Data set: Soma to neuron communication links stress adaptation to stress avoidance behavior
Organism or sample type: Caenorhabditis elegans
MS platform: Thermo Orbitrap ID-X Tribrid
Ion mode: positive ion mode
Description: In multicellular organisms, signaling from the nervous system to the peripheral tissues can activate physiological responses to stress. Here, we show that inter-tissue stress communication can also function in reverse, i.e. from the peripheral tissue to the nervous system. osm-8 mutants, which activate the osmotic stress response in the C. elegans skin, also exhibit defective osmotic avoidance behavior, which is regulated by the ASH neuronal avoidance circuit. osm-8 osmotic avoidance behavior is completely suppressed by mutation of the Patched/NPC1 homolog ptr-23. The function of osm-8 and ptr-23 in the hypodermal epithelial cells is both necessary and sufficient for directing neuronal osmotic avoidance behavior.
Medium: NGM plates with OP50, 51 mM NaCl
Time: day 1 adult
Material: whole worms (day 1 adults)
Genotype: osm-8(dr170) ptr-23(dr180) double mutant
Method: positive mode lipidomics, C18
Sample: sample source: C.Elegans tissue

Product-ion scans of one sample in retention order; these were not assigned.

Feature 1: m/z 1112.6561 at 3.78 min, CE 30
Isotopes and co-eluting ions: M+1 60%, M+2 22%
S (30-70%)	1035.1212, 259.9676, 485.0609, 312.0862
Vs (>70%)	184.0727

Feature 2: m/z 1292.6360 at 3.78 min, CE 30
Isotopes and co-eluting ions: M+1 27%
S (30-70%)	582.2452, 639.3074, 659.2827, 546.6054, 637.3109
Vs (>70%)	184.0737, 581.2470, 638.3112, 583.2504

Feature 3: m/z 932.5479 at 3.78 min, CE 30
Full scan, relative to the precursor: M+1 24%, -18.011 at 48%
W (<10%)	125.0002, 185.0769, 104.1066, 508.7101, 634.3989, 114.9198, 266.1413, 211.0894, 287.9163, 115.8548, 687.9608, 197.7803
Vs (>70%)	184.0732

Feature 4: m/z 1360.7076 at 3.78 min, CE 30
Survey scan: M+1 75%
S (30-70%)	304.5297, 293.6109
Vs (>70%)	184.0743

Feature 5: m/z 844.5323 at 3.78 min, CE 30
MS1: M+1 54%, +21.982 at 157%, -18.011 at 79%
W (<10%)	185.0766, 844.5322, 104.1067, 756.4415, 661.4416, 124.9994
Vs (>70%)	184.0731

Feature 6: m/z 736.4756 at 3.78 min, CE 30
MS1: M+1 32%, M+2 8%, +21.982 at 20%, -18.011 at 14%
W (<10%)	658.4055, 185.0758, 86.0963, 100.1118, 184.0950
Vs (>70%)	184.0731

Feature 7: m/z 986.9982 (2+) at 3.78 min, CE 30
M (10-30%)	1646.4948, 1111.5553, 610.9418, 775.4365, 202.0040, 179.2957
S (30-70%)	581.2405, 637.3036, 353.3058
Vs (>70%)	184.0730

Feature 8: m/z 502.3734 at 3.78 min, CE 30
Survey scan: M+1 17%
S (30-70%)	88.1118, 464.7701, 430.0104, 101.0139, 97.1300
Vs (>70%)	502.3793

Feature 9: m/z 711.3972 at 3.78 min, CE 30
W (<10%)	139.7838, 86.0966, 137.7215, 138.4621, 298.2186
Vs (>70%)	184.0733

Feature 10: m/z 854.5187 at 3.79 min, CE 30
W (<10%)	216.1229, 185.0764, 124.9995, 123.1168, 186.0778, 104.1066, 202.1079
Vs (>70%)	184.0732

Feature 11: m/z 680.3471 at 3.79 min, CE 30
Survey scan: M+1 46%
W (<10%)	393.0863, 582.2435, 185.0780, 94.9441, 549.2950, 415.0843, 177.9119, 91.9020
M (10-30%)	525.1801
S (30-70%)	637.3052
Vs (>70%)	184.0731, 581.2432

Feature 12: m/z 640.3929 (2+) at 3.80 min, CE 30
W (<10%)	392.2460, 184.0733, 159.0649, 284.6830, 284.1852, 325.7222, 217.1260, 433.2852
M (10-30%)	533.3319, 391.7433, 982.5850, 202.1073, 432.7825, 533.8358, 298.2009, 485.2860, 285.1826, 499.3007, 983.5883, 699.4054
S (30-70%)	640.3945
Vs (>70%)	216.1228

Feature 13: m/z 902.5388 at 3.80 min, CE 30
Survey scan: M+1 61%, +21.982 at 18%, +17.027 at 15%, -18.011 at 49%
W (<10%)	185.0767, 124.9996, 104.1065, 719.4743
Vs (>70%)	184.0732

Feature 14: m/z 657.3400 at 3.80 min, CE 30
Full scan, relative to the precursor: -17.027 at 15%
M (10-30%)	583.2462, 516.3812, 473.3263, 142.9470, 123.1174, 348.7197
S (30-70%)	584.2555, 640.3096, 598.3160
Vs (>70%)	184.0732, 474.3249

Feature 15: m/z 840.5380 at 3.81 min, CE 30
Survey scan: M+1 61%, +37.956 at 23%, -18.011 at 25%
W (<10%)	840.5331, 185.0768, 657.4219, 124.9998, 611.3705, 104.1067, 822.5178
Vs (>70%)	184.0731

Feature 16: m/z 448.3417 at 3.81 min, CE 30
S (30-70%)	95.0853, 184.0737, 97.0650
Vs (>70%)	304.2356, 88.1122

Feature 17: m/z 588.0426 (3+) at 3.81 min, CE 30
S (30-70%)	202.1076, 426.7786, 325.7220, 379.2537, 246.1314, 202.7225
Vs (>70%)	588.0444, 507.0084

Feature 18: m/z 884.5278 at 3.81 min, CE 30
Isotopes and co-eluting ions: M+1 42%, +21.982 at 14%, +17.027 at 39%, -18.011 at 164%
W (<10%)	884.5401, 124.9999, 185.0770, 701.4581, 104.1064
Vs (>70%)	184.0731

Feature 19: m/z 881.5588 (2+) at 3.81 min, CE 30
W (<10%)	698.4504, 185.0771, 246.1344, 184.1693, 759.4985, 184.0521, 285.1797, 284.1857, 202.1071, 385.2685, 328.2132, 166.1596, 730.9634, 699.4555, 589.3716, 690.4262, 1578.9623, 319.0735, 689.9279, 1409.1077
S (30-70%)	881.5585
Vs (>70%)	184.0732

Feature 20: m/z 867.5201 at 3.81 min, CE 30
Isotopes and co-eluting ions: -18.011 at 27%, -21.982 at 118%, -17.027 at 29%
W (<10%)	185.0768, 125.0006, 104.1067, 867.5328
Vs (>70%)	184.0730

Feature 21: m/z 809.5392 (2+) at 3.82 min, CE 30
W (<10%)	1434.9100, 1152.7318, 1435.9041, 517.8575, 476.3174, 659.9457
M (10-30%)	658.9451, 659.4467, 617.9056, 1151.7324, 385.2698, 759.9954, 618.4066, 202.1072, 759.4956, 517.3562, 285.1809, 302.1961, 166.1588
S (30-70%)	184.1693
Vs (>70%)	809.5391, 184.0731

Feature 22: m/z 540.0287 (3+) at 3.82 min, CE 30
M (10-30%)	327.1991, 585.3749, 476.3182, 284.6836, 506.6636, 335.2291, 375.7677, 485.2875, 476.8188, 184.0732, 202.1078, 184.1696, 868.5532, 284.1856, 285.1852, 439.6344, 507.0011, 325.7230, 869.5504, 177.1124
S (30-70%)	334.7277
Vs (>70%)	540.0281

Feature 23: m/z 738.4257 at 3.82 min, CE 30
W (<10%)	185.0776, 555.3634, 86.0961, 167.2014, 427.4861, 83.9782, 351.7935, 505.4231, 173.8111, 235.9938
M (10-30%)	102.1275
Vs (>70%)	184.0730

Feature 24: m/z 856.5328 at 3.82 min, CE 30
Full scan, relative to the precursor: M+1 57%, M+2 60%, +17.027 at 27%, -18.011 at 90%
W (<10%)	856.5391, 810.4892, 185.0764, 125.0000, 673.4429, 104.1066
Vs (>70%)	184.0731

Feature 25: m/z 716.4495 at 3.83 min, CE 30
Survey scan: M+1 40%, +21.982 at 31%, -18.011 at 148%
W (<10%)	89.0596, 716.4492, 133.0861, 185.0772, 86.0964, 84.0812, 533.3821, 185.9994, 192.0351, 100.8717
Vs (>70%)	184.0731

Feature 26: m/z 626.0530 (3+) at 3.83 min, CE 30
M (10-30%)	334.7297, 485.2885, 284.1852, 184.0731, 790.4884, 548.3384, 554.6784, 555.0181, 789.9861, 555.3461, 375.7667, 166.1590, 284.6875, 868.5388, 406.7498, 325.7238, 360.1634, 585.3727
S (30-70%)	202.1066, 285.1845
Vs (>70%)	626.0521, 216.1227

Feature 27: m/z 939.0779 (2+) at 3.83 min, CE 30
W (<10%)	1579.9567, 284.1854, 690.4297, 731.4680, 499.2986, 1694.0048, 689.9244, 1692.9695, 788.4833, 485.2857, 912.5025, 831.5089
M (10-30%)	184.1690, 202.1079, 166.1586, 285.1832, 298.2003, 832.0117, 385.2677
S (30-70%)	216.1228, 184.0733
Vs (>70%)	939.0779

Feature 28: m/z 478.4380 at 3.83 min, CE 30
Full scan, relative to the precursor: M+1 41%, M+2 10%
W (<10%)	109.1009, 97.0646, 184.8730, 158.1919
Vs (>70%)	478.4381

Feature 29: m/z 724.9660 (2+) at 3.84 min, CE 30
W (<10%)	517.8566, 166.1586, 533.3328, 674.9204, 485.2865, 467.3065
M (10-30%)	184.1693, 617.9053, 476.3169, 517.3554, 202.1071, 618.4068, 1151.7295, 574.3727, 285.1811, 298.2010, 325.7219, 375.7664, 868.5509
S (30-70%)	216.1227, 184.0731
Vs (>70%)	724.9659

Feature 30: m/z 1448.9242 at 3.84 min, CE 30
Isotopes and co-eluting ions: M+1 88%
W (<10%)	499.3008, 668.4468, 467.3484, 1065.6626, 367.2573, 1348.8474, 864.5662, 951.6299, 202.1075, 782.4849, 160.9937, 581.3823, 568.3613, 1147.7375, 1234.8104
M (10-30%)	184.1694, 166.1588, 298.2015, 216.1229, 285.1801, 385.2689
Vs (>70%)	1448.9247

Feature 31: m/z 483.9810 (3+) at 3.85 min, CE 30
M (10-30%)	337.3292, 416.2315, 1070.3365
S (30-70%)	412.2732, 284.1836, 412.6094, 334.7274, 202.1071, 285.1830, 585.3720, 391.7433
Vs (>70%)	284.6837, 483.9832, 216.1230

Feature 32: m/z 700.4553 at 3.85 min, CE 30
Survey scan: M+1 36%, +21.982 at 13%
W (<10%)	700.4489, 86.0963, 119.0847, 185.0768, 104.1066
Vs (>70%)	184.0731

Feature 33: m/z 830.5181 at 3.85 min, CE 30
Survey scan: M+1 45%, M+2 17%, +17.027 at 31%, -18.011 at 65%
W (<10%)	185.0766, 124.9994, 104.1069
Vs (>70%)	184.0732

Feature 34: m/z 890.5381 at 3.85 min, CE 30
W (<10%)	185.0761, 124.9995, 102.0908, 707.4462, 123.1166, 831.4449, 216.1225
Vs (>70%)	184.0731

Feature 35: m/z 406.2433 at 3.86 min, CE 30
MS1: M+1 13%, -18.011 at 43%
S (30-70%)	127.0155, 91.7354, 61.2316, 347.4685, 78.7430, 54.4658, 258.6599, 67.5624
Vs (>70%)	88.1119, 165.0311

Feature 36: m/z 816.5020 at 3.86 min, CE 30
W (<10%)	86.0963, 185.0762, 633.4131, 124.9993, 104.1067, 327.2913, 123.1164
Vs (>70%)	184.0731

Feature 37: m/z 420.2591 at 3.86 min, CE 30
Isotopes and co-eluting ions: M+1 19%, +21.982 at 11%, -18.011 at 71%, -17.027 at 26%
S (30-70%)	97.0645
Vs (>70%)	184.0743, 253.1676, 59.0601

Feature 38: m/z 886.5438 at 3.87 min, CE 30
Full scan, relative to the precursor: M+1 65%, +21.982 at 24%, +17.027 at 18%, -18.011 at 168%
W (<10%)	185.0766, 886.5549, 104.1067, 124.9995
Vs (>70%)	184.0731

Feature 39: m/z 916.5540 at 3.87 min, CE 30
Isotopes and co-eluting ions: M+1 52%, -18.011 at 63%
W (<10%)	104.1070, 185.0768, 916.5506, 125.0003, 733.4736
Vs (>70%)	184.0731

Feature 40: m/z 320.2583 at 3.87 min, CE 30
S (30-70%)	164.3055, 276.7682, 221.5525, 74.8360, 59.3316, 53.5050, 77.4268
Vs (>70%)	113.0596, 320.2600, 60.2540

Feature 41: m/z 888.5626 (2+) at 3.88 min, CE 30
W (<10%)	216.1223, 184.1696, 185.0773, 1592.9664, 385.2697, 1478.9426, 781.5132, 202.1066, 298.2003, 737.9780, 639.9180, 738.4714, 698.4374, 284.1850, 782.0159, 681.4599, 285.1796, 1195.7528, 166.1588, 697.4448
S (30-70%)	888.5671
Vs (>70%)	184.0731

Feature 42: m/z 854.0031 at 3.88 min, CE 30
W (<10%)	185.0767, 216.1228, 123.1167, 202.1080, 125.0000, 285.1823, 298.2009, 104.1068, 166.1589, 854.0066
Vs (>70%)	184.0732

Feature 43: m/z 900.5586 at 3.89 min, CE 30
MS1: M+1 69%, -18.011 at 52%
W (<10%)	717.4704, 185.0770, 900.5524, 124.9994, 841.4660, 104.1073
Vs (>70%)	184.0732

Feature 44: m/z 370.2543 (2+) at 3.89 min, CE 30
W (<10%)	324.3234, 109.1011, 627.7415, 88.1121, 191.3313, 174.6837, 99.7073, 254.4491
M (10-30%)	393.3027, 123.1168
Vs (>70%)	184.0732

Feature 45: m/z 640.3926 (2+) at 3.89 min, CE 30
W (<10%)	983.5812, 166.1581, 768.4602
M (10-30%)	432.7826, 533.8330, 298.2015, 284.6842, 202.1077, 325.7224, 285.1835, 982.5906, 433.2878, 426.2737, 485.2856, 499.3044, 284.1883, 699.4102
S (30-70%)	533.3342, 184.0731, 391.7423
Vs (>70%)	216.1229, 640.3934

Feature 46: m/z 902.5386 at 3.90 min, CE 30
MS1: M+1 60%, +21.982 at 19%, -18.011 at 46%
W (<10%)	185.0767, 719.4844, 124.9996, 104.1068
Vs (>70%)	184.0732

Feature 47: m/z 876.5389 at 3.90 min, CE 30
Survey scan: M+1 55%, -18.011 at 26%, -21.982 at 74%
W (<10%)	185.0765, 693.4694, 876.5372, 124.9996, 104.1065
Vs (>70%)	184.0732

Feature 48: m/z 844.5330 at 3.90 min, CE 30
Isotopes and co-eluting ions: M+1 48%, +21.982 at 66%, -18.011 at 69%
W (<10%)	185.0770, 844.5429, 125.0000, 104.1069, 186.0780, 661.4427
Vs (>70%)	184.0732

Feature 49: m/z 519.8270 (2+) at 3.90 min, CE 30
M (10-30%)	340.6190, 391.4074, 109.3575, 142.5840
S (30-70%)	519.8279, 258.1708, 202.1074, 123.0807, 412.7715
Vs (>70%)	216.1234, 284.6837, 123.1170, 391.7420

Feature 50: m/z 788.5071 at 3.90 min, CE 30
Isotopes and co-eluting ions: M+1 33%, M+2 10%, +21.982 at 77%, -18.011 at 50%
W (<10%)	185.0769, 86.0966, 788.4960, 317.3203, 691.9036, 189.0926, 191.1120
Vs (>70%)	184.0732

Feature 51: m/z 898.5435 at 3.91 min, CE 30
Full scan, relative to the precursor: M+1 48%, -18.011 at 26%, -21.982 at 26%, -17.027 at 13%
W (<10%)	715.4601, 185.0767, 898.5493, 839.4560, 124.9994, 186.0782, 104.1067, 880.5475
Vs (>70%)	184.0731

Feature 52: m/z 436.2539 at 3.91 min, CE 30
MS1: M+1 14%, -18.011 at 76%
Vs (>70%)	197.9692, 115.0021, 96.9206, 105.1068, 55.9570

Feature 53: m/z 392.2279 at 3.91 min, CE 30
S (30-70%)	150.0270, 184.0733, 97.0648, 113.0594, 101.0596, 211.8707, 60.9159, 205.9937, 200.7998
Vs (>70%)	149.0235, 88.1120

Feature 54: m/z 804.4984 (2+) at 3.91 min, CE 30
W (<10%)	298.2005, 555.3481, 202.1079, 555.8491, 166.1591, 1026.6118, 185.0763, 413.7562, 696.9399, 1309.7856, 285.1802, 596.8831, 499.3014, 697.4335, 284.1856, 1310.7974, 581.3779, 743.4337, 596.3864
M (10-30%)	216.1230
S (30-70%)	804.4957
Vs (>70%)	184.0732

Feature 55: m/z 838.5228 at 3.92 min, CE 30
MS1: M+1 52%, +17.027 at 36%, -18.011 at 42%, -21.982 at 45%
W (<10%)	838.5220, 185.0766, 655.4489, 124.9995, 779.4384, 186.0776
Vs (>70%)	184.0732

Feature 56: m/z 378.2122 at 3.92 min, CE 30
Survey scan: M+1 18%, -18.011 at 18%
S (30-70%)	231.8332, 184.0723, 123.0799, 271.3154
Vs (>70%)	99.0437, 97.0644, 113.0599

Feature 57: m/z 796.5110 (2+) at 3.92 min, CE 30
W (<10%)	202.1080, 285.1828, 166.1595, 184.0523, 674.9230, 284.6852, 689.9286, 328.2131, 589.3764, 406.7481, 485.2841, 298.2015, 690.4298, 325.7228, 675.4247, 798.5018, 391.7457, 548.3347
M (10-30%)	216.1223, 246.1339, 185.0769
Vs (>70%)	184.0731

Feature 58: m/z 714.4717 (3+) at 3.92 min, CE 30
W (<10%)	202.1077, 485.2863, 184.1691, 185.0762, 325.7210, 166.1586, 476.3183, 454.3019, 284.1848, 341.2427, 979.6237, 868.5540, 768.4622, 285.1825, 979.1418, 517.3570, 601.3966, 312.7144, 367.2608, 586.3739
S (30-70%)	714.4719
Vs (>70%)	184.0732

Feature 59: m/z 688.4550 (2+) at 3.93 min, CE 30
W (<10%)	185.0771, 144.1024, 222.4250, 427.2745, 222.6713
M (10-30%)	688.4508
Vs (>70%)	184.0732

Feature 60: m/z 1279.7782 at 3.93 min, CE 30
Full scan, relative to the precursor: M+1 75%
S (30-70%)	364.0336, 708.6465
Vs (>70%)	216.1228

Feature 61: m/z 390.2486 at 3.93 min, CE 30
S (30-70%)	88.1119, 149.0233, 303.9341, 125.1157
Vs (>70%)	184.0731

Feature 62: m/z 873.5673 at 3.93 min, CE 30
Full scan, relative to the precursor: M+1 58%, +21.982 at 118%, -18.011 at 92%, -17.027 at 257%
W (<10%)	185.0767, 124.9996, 785.4795, 873.5692, 104.1068, 691.4553
Vs (>70%)	184.0732

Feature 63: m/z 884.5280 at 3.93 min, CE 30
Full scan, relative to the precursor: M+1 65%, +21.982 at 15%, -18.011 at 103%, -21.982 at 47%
W (<10%)	185.0764, 124.9992, 701.4628, 866.5343, 825.4622, 104.1064
Vs (>70%)	184.0731
